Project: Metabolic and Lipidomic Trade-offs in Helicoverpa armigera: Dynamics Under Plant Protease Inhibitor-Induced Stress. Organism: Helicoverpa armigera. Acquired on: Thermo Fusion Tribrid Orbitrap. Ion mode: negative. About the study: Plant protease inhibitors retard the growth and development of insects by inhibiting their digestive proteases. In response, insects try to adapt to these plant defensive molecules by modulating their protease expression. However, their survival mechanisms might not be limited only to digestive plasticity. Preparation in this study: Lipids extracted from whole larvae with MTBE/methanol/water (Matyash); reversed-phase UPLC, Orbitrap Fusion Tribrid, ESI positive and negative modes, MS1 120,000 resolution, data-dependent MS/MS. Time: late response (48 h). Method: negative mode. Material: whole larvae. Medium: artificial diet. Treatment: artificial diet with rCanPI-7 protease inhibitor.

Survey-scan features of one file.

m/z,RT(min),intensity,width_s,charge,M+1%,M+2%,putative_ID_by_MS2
293.1759,7.15,5.6e5,82,1,19,-,C17H25O4-
281.2486,7.17,7.1e5,21,1,20,-,
381.1739,7.17,5.4e5,14,1,16,3,
479.3200,7.23,2.8e6,12,1,31,5,
547.3076,7.26,3.0e5,18,1,32,6,
615.2952,7.26,1.4e5,18,1,36,7,
683.2827,7.26,1.1e5,16,1,34,7,
393.2778,7.32,5.3e5,16,1,24,33,
403.3064,7.32,4.0e5,16,1,23,3,
639.5572,7.32,1.3e5,14,1,38,10,
492.3234,7.41,1.7e5,20,-,-,-,
701.5114,7.50,2.7e5,14,1,47,-,
923.5062,7.68,1.4e6,68,1,50,15,*OCC(O)COP(=O)(O)OCC(O)COP(=O)(O)OCC(O)CO* with * = 2 chains; 36:4 in total; C45H82O15P2 [M-H]-
945.4882,7.68,2.3e5,78,-,-,-,C45H80NaO15P2-
492.3481,7.68,1.2e5,16,1,45,-,
765.2864,7.71,1.5e5,36,1,36,10,
493.3367,7.74,1.2e7,27,1,31,4,
527.3057,7.74,7.6e6,11,1,31,5,C28H47O7S-
561.3237,7.74,1.1e6,28,1,33,5,
629.3113,7.74,4.4e5,28,1,34,4,
697.2989,7.74,2.7e5,34,1,36,7,
581.3854,7.77,1.3e5,14,1,43,-,
423.3272,7.80,9.9e5,12,1,32,5,
511.3104,7.80,1.8e5,12,1,35,6,
858.5512,7.86,1.8e5,20,1,55,-,
843.5598,7.92,1.0e5,20,1,27,-,
840.5404,7.94,1.3e5,25,1,47,-,
977.6005,7.94,1.1e5,14,1,68,21,
842.5564,8.00,2.0e5,21,-,-,-,C45H81NO11P-
703.5274,8.06,4.9e5,46,1,45,-,C41H71N2O7-
495.3507,8.09,2.0e5,25,1,37,6,
561.2663,8.24,1.1e5,18,1,36,34,
591.4635,8.27,6.6e5,29,1,39,-,C36H63O6-
573.4528,8.27,4.8e5,32,1,40,8,C36H61O5-
541.3208,8.30,1.5e5,12,1,32,4,
677.5116,8.30,1.4e5,16,1,42,-,C39H69N2O7-
713.5215,8.33,1.1e5,14,1,43,-,
327.2905,8.36,1.1e5,20,1,25,-,C20H39O3-
1013.4756,8.39,1.1e5,80,-,-,-,
946.4917,8.39,1.1e5,80,-,-,-,
452.9230,8.48,3.4e5,104,1,9,-,
721.5266,8.48,2.4e5,11,1,45,12,
383.1897,8.51,4.2e5,11,1,16,3,
913.5843,8.51,4.1e5,11,1,65,-,
739.5373,8.51,3.3e5,13,1,48,12,C42H75O10-
384.9355,8.51,3.1e5,104,1,7,-,
316.9479,8.51,3.1e5,106,1,8,2,
283.2643,8.51,1.9e5,18,1,18,-,
248.9606,8.51,1.8e5,104,-,-,-,
679.5274,8.54,5.6e5,14,1,42,9,C39H71N2O7-
685.4821,8.54,1.5e5,18,1,51,29,
951.5769,8.60,1.4e6,11,1,62,39,
978.5952,8.60,3.2e5,11,1,57,21,
961.6052,8.63,2.7e6,13,1,63,22,
705.5431,8.63,9.7e5,16,1,48,12,
915.5988,8.63,4.3e5,13,1,57,21,
479.2244,8.63,2.5e5,22,1,23,37,
860.5668,8.63,1.3e5,18,1,53,15,
1029.5929,8.63,1.2e5,13,1,72,25,C58H84F3O12-
773.5314,8.63,1.1e5,30,1,58,16,
443.2478,8.66,2.1e6,16,1,36,9,
489.2534,8.66,8.6e5,16,1,30,8,
633.4855,8.66,1.4e5,14,1,42,10,C37H65N2O6-
695.5112,8.69,2.8e5,25,1,44,11,C40H71O9-
589.4480,8.69,1.6e5,34,1,40,-,C34H62NaO6-
844.5721,8.72,1.6e5,20,1,47,-,C45H83NO11P-
842.5559,8.78,2.0e5,20,1,49,-,C45H81NO11P-
659.5012,8.78,2.0e5,16,1,44,10,
555.3367,8.84,3.1e6,16,1,34,6,C30H51O7S-
683.5011,8.84,1.1e5,14,1,49,-,C41H67N2O6-
539.3417,8.87,1.2e5,16,1,33,-,
639.4119,8.90,4.3e5,14,1,38,10,C35H59O10-
593.4066,8.90,3.6e5,14,1,36,8,
629.3832,8.90,1.6e5,14,1,36,32,
685.5167,8.96,2.0e6,14,1,46,11,C41H69N2O6-
753.5042,8.96,2.6e5,14,1,58,18,
821.4918,8.96,1.7e5,14,1,51,15,
889.4791,8.96,1.2e5,14,1,48,15,
593.4791,9.08,1.1e6,27,1,40,-,C36H65O6-
567.4634,9.11,4.7e5,27,1,39,-,C34H63O6-
661.4668,9.11,1.2e5,29,1,40,-,C37H66NaO8-
637.4326,9.17,3.0e5,14,1,36,8,
734.4772,9.20,2.8e5,14,1,45,12,PE 36:6; C41H70NO8P [M-H]-
723.5423,9.20,2.3e5,14,1,48,11,C42H75O9-
621.4376,9.20,2.3e5,16,1,40,9,
611.4088,9.20,1.1e5,16,1,39,31,
588.8981,9.23,2.1e5,99,1,11,-,
822.5298,9.26,2.9e5,16,1,51,14,PC 36:6; C44H76NO8P [M+HCOO]-
442.8942,9.26,1.0e5,101,-,-,-,
520.9104,9.29,2.7e5,103,-,-,-,
555.4421,9.29,1.3e5,32,1,42,9,C36H59O4-
656.8857,9.29,1.1e5,97,-,-,-,
831.5038,9.32,2.5e5,15,1,45,11,PI 34:3; C43H77O13P [M-H]-
671.5116,9.35,1.2e5,15,1,41,24,
629.4673,9.38,1.4e5,15,1,35,8,C34H67N2O6P [M-H]-
697.5268,9.41,3.3e5,24,1,45,12,
857.5192,9.41,2.7e5,20,1,51,15,PI 36:4; C45H79O13P [M-H]-
844.5717,9.41,1.3e5,20,1,59,-,
701.5004,9.44,1.2e5,13,1,49,9,
575.4687,9.47,2.8e6,26,1,39,7,C36H63O5-
643.4561,9.47,2.4e5,24,1,38,8,C37H64NaO7-
711.4438,9.47,1.1e5,26,1,41,11,
717.5195,9.50,6.7e5,17,1,41,10,C38H74N2O8P-
695.5110,9.50,2.1e5,26,1,45,-,
785.5070,9.50,1.1e5,17,1,52,12,C39H75N2NaO10P-
597.3801,9.53,2.6e5,15,1,40,8,
707.5588,9.53,1.8e5,33,1,47,12,
743.4875,9.59,3.3e5,16,1,42,-,PG 34:3; C40H73O10P [M-H]-
782.4985,9.59,1.2e5,22,1,51,14,PS 36:4; C42H74NO10P [M-H]-
557.4580,9.62,8.2e5,29,1,41,8,C36H61O4-
769.5033,9.62,2.4e5,18,1,48,11,PG 36:4; C42H75O10P [M-H]-
549.4530,9.62,2.2e5,36,1,35,7,C34H61O5-
661.5169,9.65,7.3e5,13,1,45,11,
355.3219,9.65,2.2e5,20,1,24,-,C22H43O3-
595.4951,9.65,1.7e5,45,1,40,6,C36H67O6-
729.5045,9.65,1.2e5,13,1,43,15,
687.5324,9.68,1.6e6,13,1,45,11,C41H71N2O6-
755.5198,9.68,2.5e5,11,1,54,-,
710.4773,9.68,2.2e5,14,1,40,9,
760.4931,9.68,1.6e5,13,1,46,12,PE 38:7; C43H72NO8P [M-H]-
823.5076,9.68,1.4e5,11,1,54,15,
583.3678,9.71,1.6e6,11,1,35,6,C32H55O7S-
798.5298,9.74,3.9e5,14,1,46,13,
848.5454,9.74,2.1e5,14,1,47,15,C46H78NO8P [M+HCOO]-
701.5005,9.74,1.6e5,14,1,45,11,
736.4937,9.80,6.9e6,14,1,44,11,
804.4805,9.80,8.8e5,12,1,47,13,C42H72NNaO10P-
631.4827,9.80,7.1e5,14,1,39,9,C34H68N2O6P-
872.4678,9.80,3.8e5,9,1,45,12,
940.4554,9.80,2.4e5,9,1,50,14,
1008.4427,9.80,1.1e5,9,1,61,20,
573.4531,9.83,4.6e5,16,1,38,-,C36H61O5-
833.5185,9.89,5.7e5,21,1,48,12,PI 34:2; C43H79O13P [M-H]-
824.5464,9.92,7.3e6,16,1,48,14,PC 36:5; C44H78NO8P [M+HCOO]-
892.5327,9.92,9.0e5,18,1,51,14,C46H80NNaO12P-
814.5176,9.92,1.1e5,20,1,48,29,
719.5355,9.95,2.2e6,16,1,41,10,
960.5201,10.01,3.1e5,20,1,51,15,
787.5224,10.01,2.7e5,18,1,43,11,C39H77N2NaO10P-
709.4825,10.01,2.0e5,20,1,41,-,C40H70O8P-
855.5100,10.01,1.1e5,18,1,55,-,
673.4934,10.04,3.7e5,16,1,37,8,
1028.5078,10.04,1.6e5,20,1,52,-,
698.4775,10.07,1.1e5,20,1,37,8,PE 33:3; C38H70NO8P [M-H]-
551.4688,10.10,8.9e5,23,1,38,8,C34H63O5-
883.5349,10.10,2.5e5,16,1,51,15,PI 38:5; C47H81O13P [M-H]-
745.5036,10.13,1.4e6,16,1,43,11,
686.4776,10.13,2.9e5,16,1,40,9,
731.5358,10.13,2.2e5,18,1,44,11,SM 33:2;O2; C38H75N2O6P [M+HCOO]-
821.5436,10.13,2.0e5,13,1,53,-,
813.4915,10.13,1.6e5,16,1,46,13,C41H75NaO12P-
663.5331,10.13,1.6e5,27,1,42,10,C39H71N2O6-
577.4848,10.16,3.7e6,23,1,40,8,C36H65O5-
761.5460,10.16,1.1e6,14,1,45,12,C39H77N2O7P [M+HCOO]-
859.5350,10.16,1.0e6,13,1,47,14,PI 36:3; C45H81O13P [M-H]-
645.4722,10.16,3.3e5,16,1,42,8,C37H66NaO7-
689.5486,10.16,2.1e5,14,1,46,13,
829.5331,10.16,1.7e5,14,1,54,13,C41H79N2NaO11P-
713.4599,10.16,1.2e5,18,1,41,9,
812.5460,10.19,1.7e5,16,1,42,-,
369.3377,10.19,1.0e5,19,1,27,-,C23H45O3-
758.5433,10.22,4.0e5,13,1,44,12,C41H76NO11-
771.5191,10.22,2.5e5,13,1,46,15,
786.5304,10.22,1.7e5,16,1,33,-,
784.5143,10.25,2.2e5,13,1,44,-,PS 36:3; C42H76NO10P [M-H]-
316.9480,10.25,1.2e5,23,1,7,-,
384.9356,10.25,1.1e5,20,1,6,-,
774.5299,10.28,1.1e6,9,1,50,12,
645.4984,10.28,3.0e5,16,1,40,7,
565.3905,10.28,2.6e5,9,1,37,8,
842.5175,10.28,1.6e5,11,1,48,11,
847.5354,10.28,1.2e5,10,1,54,-,PI 35:2; C44H81O13P [M-H]-
868.5342,10.31,1.7e5,35,1,50,-,
874.4843,10.37,2.8e5,7,1,48,12,
738.5122,10.39,3.2e7,14,1,44,11,C41H74NO8P [M-H]-
712.4949,10.39,8.7e6,12,1,43,10,PE 34:3; C39H72NO8P [M-H]-
806.4969,10.39,1.8e6,7,1,48,12,C42H74NNaO10P-
657.4993,10.39,1.0e6,12,1,40,9,
780.4809,10.39,5.3e5,8,1,41,10,C40H72NNaO10P-
762.5091,10.39,1.3e5,12,1,45,-,PE 38:6; C43H74NO8P [M-H]-
549.4540,10.42,1.5e5,19,1,37,-,C34H61O5-
675.5102,10.42,1.4e5,14,1,41,-,
826.5103,10.45,2.1e5,14,1,76,-,
738.5490,10.45,1.3e5,15,-,-,-,
826.5670,10.51,4.8e7,19,1,48,13,
800.5476,10.51,2.7e6,24,1,46,12,PC 34:3; C42H78NO8P [M+HCOO]-
733.5545,10.51,4.1e5,18,1,39,9,
575.4699,10.51,3.3e5,19,1,43,-,
611.4006,10.51,1.9e5,16,1,30,7,
835.5329,10.51,1.4e5,25,1,41,16,PI 34:1; C43H81O13P [M-H]-
826.5337,10.54,6.8e5,21,-,-,-,
826.5234,10.54,3.4e5,18,1,43,24,
763.5630,10.54,2.7e5,18,1,47,9,
745.5513,10.57,2.8e6,18,1,46,-,SM 34:2;O2; C39H77N2O6P [M+HCOO]-
700.4949,10.57,2.0e5,18,1,43,10,PE 33:2; C38H72NO8P [M-H]-
894.5499,10.63,2.3e6,27,1,52,15,
816.5366,10.63,3.3e5,27,1,47,28,
775.5632,10.63,2.9e5,21,1,45,12,
827.5434,10.63,2.7e5,18,1,56,-,
861.5515,10.66,1.6e6,18,1,52,14,PI 36:2; C45H83O13P [M-H]-
553.4855,10.66,1.4e5,21,-,-,-,C34H65O5-
813.5426,10.66,1.2e5,23,1,50,11,
747.5194,10.69,3.9e5,14,1,44,10,PG 34:1; C40H77O10P [M-H]-
383.3539,10.69,2.4e5,18,1,25,3,C24H47O3-
788.5472,10.75,6.3e5,14,1,45,12,
659.5156,10.78,4.4e6,11,1,40,9,
554.4803,10.78,1.2e6,11,1,37,7,C33H64NO5-
688.4942,10.78,3.6e5,11,1,39,13,
726.5102,10.78,3.2e5,16,-,-,-,PE 35:3; C40H74NO8P [M-H]-
962.5374,10.78,2.9e5,18,1,58,19,
727.5025,10.78,2.0e5,11,1,48,11,
823.5662,10.78,1.7e5,16,1,40,-,
596.4911,10.81,2.1e6,7,1,39,8,
579.5011,10.81,5.9e5,27,1,39,8,
814.5631,10.81,4.8e5,18,1,47,-,PC 35:3; C43H80NO8P [M+HCOO]-
701.5263,10.81,3.4e5,18,1,37,9,
586.4620,10.81,2.0e5,9,1,35,28,
566.4802,10.81,1.8e5,9,1,40,-,C34H64NO5-
671.5151,10.81,1.4e5,14,1,41,8,
744.5650,10.81,1.4e5,9,-,-,-,C41H78NO10-
550.4856,10.81,1.4e5,9,1,37,-,
544.4515,10.81,1.2e5,7,1,30,28,
584.4912,10.81,1.1e5,11,1,32,-,C34H66NO6-
722.5141,10.84,5.1e5,20,1,48,-,C41H74NO7P [M-H]-
773.5358,10.84,2.0e5,18,-,-,-,
782.4971,10.90,2.2e6,12,1,44,11,
850.4848,10.90,3.0e5,9,1,48,10,
714.5120,10.92,3.4e7,12,1,42,11,
786.5314,10.92,3.0e5,16,-,-,-,PS 36:2; C42H78NO10P [M-H]-
785.5737,10.92,1.2e5,9,-,-,-,
715.4736,10.92,1.1e5,14,-,-,-,
631.3362,10.95,8.8e5,12,1,45,13,
740.5287,10.98,3.7e7,12,1,44,11,C41H76NO8P [M-H]-
585.3306,10.98,2.1e6,12,1,46,11,
808.5124,10.98,1.9e6,11,1,46,12,
738.5165,10.98,7.2e5,11,-,-,-,PE 36:4; C41H74NO8P [M-H]-
786.5758,10.98,5.8e5,14,1,47,11,
815.5542,10.98,4.6e5,11,1,42,11,
876.5009,10.98,1.5e5,11,1,46,15,
714.5462,10.98,1.3e5,12,1,50,-,
747.5656,11.01,7.9e6,14,1,45,11,
661.5331,11.01,1.2e5,11,1,43,13,
787.5353,11.01,1.2e5,19,-,-,-,
556.4967,11.01,1.1e5,12,1,46,8,
714.5517,11.01,1.1e5,18,-,-,-,
776.5471,11.04,9.6e5,14,1,45,13,
777.5787,11.04,1.8e5,14,1,44,-,
764.5262,11.04,1.6e5,12,1,43,-,PE 38:5; C43H76NO8P [M-H]-
857.5655,11.04,1.1e5,14,1,57,-,
789.5797,11.07,1.9e6,16,1,46,12,
759.5678,11.07,3.4e5,16,1,45,10,SM 35:2;O2; C40H79N2O6P [M+HCOO]-
802.5664,11.10,2.8e7,18,1,47,13,
870.5501,11.10,1.2e6,25,1,49,15,
792.5365,11.10,1.8e5,18,1,49,-,
557.4595,11.10,1.6e5,14,1,36,6,C36H61O4-
803.5283,11.10,1.1e5,9,-,-,-,
863.5678,11.16,2.5e5,21,1,55,15,PI 36:1; C45H85O13P [M-H]-
610.5076,11.16,2.0e5,18,1,38,9,C36H68NO6-
766.5417,11.16,1.9e5,20,1,46,15,
580.4969,11.19,1.4e6,14,1,38,8,
598.5076,11.19,3.0e5,14,1,40,-,C35H68NO6-
568.4968,11.19,2.8e5,16,1,43,6,C34H66NO5-
673.5316,11.19,2.2e5,20,1,39,10,
828.5817,11.22,3.2e7,20,1,48,13,
685.5317,11.22,6.2e5,16,1,43,10,
828.5476,11.25,4.1e5,16,1,27,10,
828.5380,11.25,2.5e5,21,1,43,16,
703.5423,11.25,1.5e5,18,1,40,11,
829.5322,11.25,1.2e5,20,1,33,-,
896.5661,11.28,1.9e6,23,1,52,15,
728.5263,11.28,1.1e6,16,1,44,10,PE 35:2; C40H76NO8P [M-H]-
818.5523,11.28,2.4e5,23,1,50,29,
698.5157,11.37,2.6e5,14,1,43,-,C39H74NO7P [M-H]-
964.5539,11.37,2.2e5,18,1,51,17,
938.5377,11.37,1.1e5,27,1,53,15,
854.5935,11.40,4.4e5,16,1,52,16,PC 38:4; C46H84NO8P [M+HCOO]-
748.5302,11.40,3.6e5,11,1,44,-,
754.5407,11.40,1.2e5,20,1,42,-,PE 37:3; C42H78NO8P [M-H]-
790.5633,11.43,2.9e5,14,1,41,11,
600.5230,11.43,1.4e5,14,1,33,14,C35H70NO6-
716.5269,11.46,7.9e6,14,1,41,10,PE 34:1; C39H76NO8P [M-H]-
791.5947,11.46,1.1e6,18,1,47,11,
784.5136,11.46,6.1e5,13,1,43,-,
827.5698,11.46,2.6e5,14,-,-,-,
761.5837,11.49,7.7e5,18,1,46,12,
1183.7234,11.49,2.0e5,25,1,67,-,
612.5230,11.49,1.8e5,14,1,37,8,C36H70NO6-
783.5596,11.49,1.8e5,13,1,55,17,
582.5127,11.52,5.0e6,13,1,38,8,C35H68NO5-
724.5314,11.52,4.6e6,20,1,45,-,C41H75NO7P-
687.5474,11.52,2.8e6,16,1,43,10,C38H76N2O6P-
624.5231,11.52,2.2e6,14,1,42,9,C37H70NO6-
750.5446,11.52,7.5e5,14,1,50,9,C43H77NO7P-
792.5185,11.52,3.2e5,18,1,48,-,
572.4837,11.52,2.8e5,13,1,36,29,
772.5992,11.52,2.6e5,14,-,-,-,
594.5123,11.52,2.2e5,16,1,44,8,
614.4943,11.52,1.7e5,16,1,40,29,
755.5319,11.52,1.3e5,14,1,41,-,
578.5178,11.52,1.1e5,14,1,35,10,
841.5705,11.55,4.1e5,20,1,49,-,C43H83N2NaO10P-
776.5916,11.55,1.2e5,14,1,21,-,
742.5445,11.58,3.0e7,14,1,44,11,
773.5845,11.58,6.6e6,18,1,46,-,
803.5919,11.58,5.0e5,18,1,53,13,
810.5286,11.61,2.0e6,16,1,47,13,
768.5579,11.61,1.2e6,14,1,46,12,PE 38:3; C43H80NO8P [M-H]-
742.5065,11.61,2.2e5,14,1,48,17,
742.5275,11.64,6.8e5,13,-,-,-,
742.5155,11.64,3.6e5,14,1,29,14,
712.5315,11.64,1.9e5,14,1,43,-,C40H76NO7P [M-H]-
816.5781,11.67,1.5e6,18,1,48,14,PC 35:2; C43H82NO8P [M+HCOO]-
814.6071,11.67,3.7e5,14,1,54,16,
794.5346,11.67,1.9e5,14,1,42,-,C42H78NNaO9P-
559.4750,11.67,1.9e5,13,1,39,7,C36H63O4-
878.5168,11.70,2.3e5,16,1,50,15,
884.5660,11.70,1.2e5,16,1,56,13,C45H84NNaO12P-
804.5766,11.73,3.7e6,7,-,-,-,
584.5282,11.73,4.6e5,13,1,42,8,
793.6113,11.73,2.2e5,13,1,47,12,
842.5937,11.73,1.3e5,16,1,49,12,
730.5421,11.76,3.6e5,13,1,44,10,PE 35:1; C40H78NO8P [M-H]-
581.5280,11.76,2.6e5,14,1,32,6,
872.5654,11.79,1.1e6,13,1,47,15,
778.5605,11.79,3.3e5,13,1,47,13,
940.5534,11.79,1.8e5,11,1,53,14,
741.5329,11.79,1.3e5,14,-,-,-,
804.5453,11.79,1.2e5,9,1,37,15,
804.5797,11.82,1.5e7,13,1,48,13,
738.5476,11.82,2.0e5,11,1,48,-,
794.5510,11.82,1.5e5,9,1,41,-,
626.5385,11.85,9.6e5,14,1,43,8,C37H72NO6-
1185.7383,11.85,5.7e5,18,1,70,30,
638.5385,11.85,4.3e5,14,1,44,12,C38H72NO6-
700.5310,11.85,2.2e5,13,1,43,9,
701.5625,11.85,1.3e5,16,1,45,9,
775.6009,11.88,1.7e7,16,1,47,12,C42H84N2O8P-
608.5281,11.88,2.7e6,14,1,43,8,C37H70NO5-
817.6100,11.88,1.8e6,16,1,51,13,
843.5853,11.88,1.2e6,14,1,48,13,C43H85N2NaO10P-
596.5279,11.88,5.0e5,16,1,41,9,C36H70NO5-
806.6087,11.88,1.6e5,14,-,-,-,
765.5719,11.88,1.5e5,14,1,52,26,
911.5742,11.88,1.3e5,14,1,52,15,
885.5973,11.88,1.2e5,18,1,50,-,
756.5573,11.91,4.1e5,14,1,50,13,PE 37:2; C42H80NO8P [M-H]-
726.5498,11.94,1.6e7,14,1,44,-,C41H78NO7P [M-H]-
794.5346,11.94,8.3e5,18,1,47,-,C42H78NNaO9P-
787.5991,11.94,2.5e5,21,1,48,13,SM 37:2;O2; C42H83N2O6P [M+HCOO]-
754.5684,11.94,1.1e5,5,-,-,-,
726.5214,11.97,1.8e5,13,1,32,-,
726.5129,11.97,1.2e5,13,1,49,-,
301.1669,12.00,1.2e5,14,1,16,5,
830.5965,12.03,1.7e7,23,1,48,13,PC 36:2; C44H84NO8P [M+HCOO]-
856.6094,12.03,7.3e5,22,1,52,15,PC 38:3; C46H86NO8P [M+HCOO]-
820.5677,12.03,1.6e5,31,1,52,-,
773.4226,12.03,1.3e5,14,1,54,-,
728.5582,12.06,5.4e6,16,1,39,9,PE O-36:2; C41H80NO7P [M-H]-
744.5571,12.09,3.8e6,16,1,43,11,
628.5544,12.09,5.5e5,14,1,40,9,C37H74NO6-
830.5526,12.09,1.4e5,20,1,64,-,
598.5445,12.09,1.1e5,18,1,43,8,
752.5620,12.11,1.7e6,25,1,47,-,
652.5544,12.11,1.6e6,16,1,43,10,C39H74NO6-
898.5816,12.11,1.3e6,29,1,52,15,C46H86NNaO12P-
812.5455,12.11,2.7e5,20,1,47,13,
423.4219,12.11,1.9e5,14,1,31,5,
640.5542,12.14,3.8e5,16,1,43,9,C38H74NO6-
610.5445,12.17,9.3e6,14,1,40,-,C37H72NO5-
622.5431,12.17,2.1e5,16,1,43,8,C38H72NO5-
613.5498,12.17,1.1e5,11,1,11,-,
770.5732,12.20,9.0e5,14,1,47,11,PE 38:2; C43H82NO8P [M-H]-
715.5787,12.20,1.9e5,18,1,43,9,
600.5149,12.24,3.1e5,16,1,40,31,
778.6180,12.24,2.8e5,14,1,28,5,
842.6369,12.24,1.6e5,14,1,47,-,C47H88NO11-
740.5621,12.27,9.8e5,14,1,44,-,
966.5690,12.27,2.2e5,31,1,50,-,
819.6254,12.30,1.1e6,18,1,48,-,
612.5527,12.33,1.3e6,22,1,33,7,
818.5940,12.33,6.2e5,16,1,44,12,
887.6123,12.33,1.5e5,16,1,47,-,
742.5769,12.36,4.3e5,13,1,44,9,
758.5718,12.36,1.9e5,13,1,47,13,PE 37:1; C42H82NO8P [M-H]-
789.6143,12.39,1.1e6,18,1,46,11,SM 37:1;O2; C42H85N2O6P [M+HCOO]-
609.5593,12.39,3.5e5,13,-,-,-,
642.5692,12.39,2.4e5,14,1,41,10,
654.5690,12.42,1.6e6,13,1,43,9,C39H76NO6-
666.5689,12.42,8.9e5,13,1,44,11,C40H76NO6-
831.6208,12.42,5.9e5,13,1,54,-,
796.5489,12.42,4.6e5,13,1,41,-,
869.6014,12.42,1.9e5,21,1,50,-,C45H87N2NaO10P-
864.5360,12.42,1.2e5,14,1,55,-,
644.5402,12.42,1.2e5,13,1,54,32,
636.5584,12.45,1.3e6,13,1,44,8,C39H74NO5-
801.6141,12.45,1.3e6,20,1,50,-,C43H85N2O6P [M+HCOO]-
624.5583,12.45,1.1e6,11,1,41,9,C38H74NO5-
754.5777,12.50,9.3e6,14,1,46,-,C43H82NO7P [M-H]-
822.5642,12.50,1.4e6,14,1,48,-,
730.5756,12.50,1.3e6,14,1,40,10,
